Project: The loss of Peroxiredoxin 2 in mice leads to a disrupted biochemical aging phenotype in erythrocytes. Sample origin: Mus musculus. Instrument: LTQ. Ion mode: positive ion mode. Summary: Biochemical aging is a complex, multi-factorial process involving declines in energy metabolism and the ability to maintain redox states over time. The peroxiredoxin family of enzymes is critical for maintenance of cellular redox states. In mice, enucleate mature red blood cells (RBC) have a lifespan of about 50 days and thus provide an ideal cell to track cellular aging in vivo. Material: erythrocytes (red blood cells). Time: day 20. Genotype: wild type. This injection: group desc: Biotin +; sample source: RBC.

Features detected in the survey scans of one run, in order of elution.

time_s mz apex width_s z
99 224.0 2.2e4 20 -
100 352.1 1.6e4 3 -
100 100.1 9.0e4 2 -
101 410.9 2.1e4 10 -
102 134.1 3.8e4 3 -
102 117.1 2.7e4 20 -
103 165.0 2.6e4 21 -
103 240.1 2.1e4 2 -
105 148.2 3.4e4 29 -
105 189.1 1.7e4 20 -
105 491.1 1.2e4 2 1
107 116.2 1.8e4 21 -
107 222.1 1.4e4 26 -
107 121.1 6.4e4 19 -
109 178.1 2.5e4 20 -
109 216.2 2.1e4 31 -
109 433.9 1.2e4 2 1
110 185.0 7.6e4 3 -
110 410.5 1.7e4 6 -
111 302.2 3.4e4 2 1
111 323.2 1.6e4 2 -
111 280.0 5.6e4 2 -
111 446.1 2.7e4 2 -
111 287.0 1.5e4 4 -
111 314.0 1.3e4 4 -
111 257.0 1.2e4 7 -
112 345.3 3.2e4 2 -
112 243.2 3.2e4 2 -
112 567.2 3.1e4 3 -
112 308.1 3.1e4 2 1
112 233.3 3.1e4 7 -
112 336.2 2.0e4 3 -
112 322.0 1.7e4 2 -
112 304.0 1.6e4 23 -
112 274.0 1.6e4 3 -
112 445.2 1.6e4 2 -
112 305.0 1.5e4 2 -
112 412.9 1.3e4 5 -
112 367.6 1.2e4 2 -
112 352.1 1.1e4 2 -
112 330.1 6.6e4 2 -
112 331.1 2.6e4 2 1
114 194.1 3.0e4 23 -
114 411.9 1.6e4 6 -
114 380.2 3.7e4 2 1
114 225.1 2.3e4 3 -
115 410.1 1.3e4 4 -
117 208.1 1.5e4 20 -
117 122.2 1.3e4 20 -
118 436.1 4.4e4 3 1
119 217.1 5.6e4 25 -
119 411.8 2.5e4 7 -
119 410.9 1.9e4 4 -
119 246.0 1.5e4 8 -
119 409.3 1.4e4 7 -
119 231.0 6.7e4 2 -
119 531.2 1.5e4 2 1
121 286.1 1.4e4 3 -
121 316.2 3.2e4 2 1
122 419.2 1.2e4 4 -
122 410.4 2.1e4 9 -
123 242.1 1.8e4 2 -
124 445.1 2.3e4 3 1
125 119.1 2.5e4 44 -
125 410.0 1.5e4 14 -
125 293.3 1.6e4 2 -
126 230.0 1.8e4 3 -
126 235.1 1.5e4 44 -
127 229.0 5.1e4 2 -
127 198.1 4.7e4 22 -
127 228.2 2.1e4 3 -
127 392.1 1.1e4 3 -
128 279.9 8.3e4 3 1
128 218.1 2.2e4 45 -
128 134.1 2.0e4 45 -
128 216.1 1.5e4 16 -
129 329.2 1.3e4 7 -
129 339.1 1.1e4 2 -
130 411.4 3.7e4 15 -
130 411.0 2.9e4 5 -
130 411.9 2.5e4 4 -
130 805.5 1.5e4 7 -
131 146.0 7.0e4 2 -
131 145.1 2.2e4 42 -
132 121.1 6.1e4 21 -
132 300.1 3.5e4 3 -
133 518.0 1.2e4 3 -
133 354.3 3.6e4 2 1
133 603.2 3.4e4 2 -
133 315.8 2.3e4 1 -
133 890.0 1.4e4 1 -
134 603.9 5.7e4 2 -
134 397.1 3.4e4 10 1
134 269.2 2.0e4 3 -
134 365.9 1.5e4 2 -
134 502.9 1.2e4 3 1
134 309.0 1.1e4 3 -
134 417.3 5.9e4 2 -
134 232.1 3.9e4 3 -
134 318.2 1.6e4 4 -
134 312.1 1.1e4 4 -
134 323.2 1.1e4 7 -
135 298.1 9.0e4 2 1
135 205.1 4.7e4 3 -
135 117.1 2.5e4 3 -
135 278.2 1.2e4 5 -
135 411.4 3.9e4 5 -
136 256.1 6.1e4 4 1
136 163.1 3.4e4 46 -
136 255.3 1.8e4 3 -
136 158.2 1.6e4 87 -
136 316.2 9.2e4 2 1
136 275.1 3.2e4 2 -
136 445.1 1.8e4 3 -
136 805.4 1.3e4 4 -
137 164.0 4.7e4 44 -
137 175.0 2.7e4 22 -
137 284.1 2.2e4 2 -
138 239.3 3.9e4 5 -
138 244.1 3.5e4 2 -
138 245.1 2.6e4 6 -
139 412.4 1.2e4 5 -
140 121.1 5.6e4 15 -
140 300.9 1.9e4 3 -
140 278.3 1.2e4 2 -
140 300.2 5.0e4 2 1
140 445.1 2.5e4 6 -
140 246.1 1.8e4 4 -
141 259.9 1.7e4 21 -
142 122.2 1.3e4 23 -
142 224.0 3.3e4 15 -
142 410.0 1.7e4 14 -
142 410.6 3.0e4 4 -
142 409.1 1.2e4 9 -
143 411.5 5.0e4 13 -
143 411.0 3.1e4 12 -
143 259.3 1.4e4 2 -
145 533.1 1.4e4 3 1
145 172.2 3.3e4 24 -
145 178.1 2.8e4 45 -
145 177.0 2.1e4 55 -
145 154.1 1.2e4 11 -
147 445.1 1.9e4 2 -
148 468.0 2.8e4 2 1
148 161.0 2.0e4 45 -
149 416.2 1.6e4 3 -
149 425.9 1.3e4 3 -
149 261.1 2.2e4 2 -
149 264.0 1.2e4 16 -
150 201.0 8.7e4 2 -
150 206.1 6.6e4 2 -
150 300.1 4.8e4 2 -
150 301.0 1.9e4 2 -
150 305.3 1.2e4 3 -
150 319.2 1.8e4 3 -
150 226.1 1.4e4 12 -
151 160.1 2.2e4 23 -
151 811.0 1.2e4 6 1
151 328.1 2.3e4 2 -
152 233.2 2.5e4 13 -
152 231.0 1.6e4 8 -
152 409.6 1.1e4 5 -
152 474.1 2.5e4 2 1
155 213.9 5.0e4 2 -
155 227.1 4.2e4 2 -
155 179.1 3.4e4 3 -
155 284.1 3.4e4 4 -
155 219.1 3.2e4 2 -
155 228.1 2.5e4 4 -
155 258.0 1.9e4 3 -
155 275.0 1.7e4 3 -
155 257.0 1.5e4 2 -
155 253.1 1.2e4 7 -
155 411.9 2.6e4 5 -
155 162.1 2.3e4 23 -
155 215.0 2.1e4 6 -
155 304.1 1.6e4 4 -
155 286.0 1.3e4 2 -
156 358.0 6.6e4 2 -
156 261.1 5.9e4 2 1
156 411.0 3.9e4 13 -
156 229.0 3.0e4 3 -
156 585.9 2.5e4 2 -
156 298.1 1.9e4 2 -
156 285.0 1.7e4 2 -
156 277.1 1.6e4 2 -
156 221.0 1.6e4 5 -
156 447.9 1.6e4 1 -
156 281.1 1.4e4 2 -
156 446.1 1.2e4 2 -
156 190.1 8.4e4 2 -
156 299.9 7.0e4 2 1
156 335.8 5.9e4 2 -
156 353.7 5.8e4 2 -
156 272.2 4.0e4 1 -
156 356.5 3.0e4 2 -
156 299.0 3.0e4 3 -
156 335.0 2.9e4 2 -
156 435.9 2.5e4 2 1
156 584.1 2.3e4 3 -
